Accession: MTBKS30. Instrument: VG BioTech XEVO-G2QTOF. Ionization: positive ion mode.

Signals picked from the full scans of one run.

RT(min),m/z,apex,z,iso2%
9.43,158.962,2.1e2,-,-
9.43,94.044,1.7e2,-,-
9.43,114.016,1.4e2,-,-
9.43,297.245,1.3e2,-,-
9.43,130.049,1.9e2,-,-
9.43,331.280,1.8e2,-,-
9.43,356.155,1.6e2,-,-
9.43,251.134,1.3e2,-,-
9.46,140.996,3.4e2,-,-
9.47,128.107,1.8e2,-,-
9.47,160.100,1.6e2,-,-
9.47,131.532,2.0e2,-,-
9.47,188.958,1.4e2,-,-
9.48,113.016,3.7e2,-,-
9.48,279.233,2.6e2,-,-
9.48,158.118,1.7e2,-,-
9.49,153.129,1.7e2,-,-
9.49,142.118,1.9e2,-,-
9.49,158.956,1.5e2,-,-
9.49,147.927,1.9e2,-,-
9.50,110.018,1.8e2,-,-
9.50,188.955,1.8e2,-,-
9.50,156.987,1.7e2,-,-
9.50,160.094,1.4e2,-,-
9.50,99.512,1.3e2,-,-
9.51,176.090,1.5e2,-,-
9.51,163.043,1.4e2,-,-
9.51,112.516,1.8e2,-,-
9.51,130.052,1.6e2,-,-
9.52,113.102,1.8e2,-,-
9.52,279.230,3.8e2,-,-
9.52,281.245,2.1e2,-,-
9.53,148.058,1.5e2,-,-
9.53,225.194,1.3e2,-,-
9.53,90.507,4.1e2,-,-
9.53,381.084,1.6e2,-,-
9.53,186.987,2.0e2,-,-
9.54,223.987,2.0e2,-,-
9.54,335.195,1.3e2,-,-
9.54,158.003,1.6e2,-,-
9.55,381.079,1.4e2,-,-
9.55,255.234,2.2e2,-,-
9.55,284.909,1.3e2,-,-
9.56,130.048,2.8e2,-,-
9.56,141.985,2.7e2,-,-
9.56,147.931,1.8e2,-,-
9.57,163.038,2.6e2,-,-
9.57,110.019,1.9e2,-,-
9.57,91.508,1.5e2,-,-
9.57,91.499,2.0e2,-,-
9.57,279.224,1.6e2,-,-
9.59,140.994,2.1e2,-,-
9.59,279.234,2.7e2,-,-
9.59,149.930,2.1e2,-,-
9.59,142.121,4.1e2,-,-
9.59,225.167,2.1e2,-,-
9.59,158.000,1.5e2,-,-
9.60,496.338,3.6e2,-,-
9.60,163.035,2.4e2,-,-
9.60,148.059,2.0e2,-,-
9.60,112.523,1.3e2,-,-
9.61,255.238,2.0e2,-,-
9.63,94.044,1.3e2,-,-
9.63,106.085,1.3e2,-,-
9.63,176.089,1.3e2,-,-
9.63,143.957,1.7e2,-,-
9.63,158.121,1.3e2,-,-
9.63,171.148,1.2e2,-,-
9.64,281.243,1.9e2,-,-
9.64,91.499,2.1e2,-,-
9.64,158.962,1.5e2,-,-
9.65,226.178,1.6e2,-,-
9.65,195.990,1.6e2,-,-
9.66,101.068,2.0e2,-,-
9.66,130.004,1.3e2,-,-
9.66,156.988,2.3e2,-,-
9.67,354.411,4.7e2,-,-
9.67,113.019,2.5e2,-,-
9.67,169.086,1.7e2,-,-
9.67,158.116,1.6e2,-,-
9.67,131.532,1.9e2,-,-
9.68,163.038,2.5e2,-,-
9.68,160.979,1.3e2,-,-
9.68,255.231,3.0e2,1,-
9.68,142.117,2.7e2,-,-
9.68,141.983,2.5e2,-,-
9.68,284.909,1.5e2,-,-
9.69,295.227,1.6e2,-,-
9.70,160.097,1.3e2,-,-
9.70,112.518,3.5e2,-,-
9.71,184.989,4.6e2,-,-
9.71,186.981,3.1e2,-,-
9.71,281.242,1.3e2,-,-
9.71,225.168,1.5e2,-,-
9.72,223.986,2.5e2,-,-
9.72,169.084,2.4e2,-,-
9.72,255.232,3.1e2,-,-
9.72,85.077,1.3e2,-,-
9.73,130.047,1.8e2,-,-
9.73,176.092,1.4e2,-,-
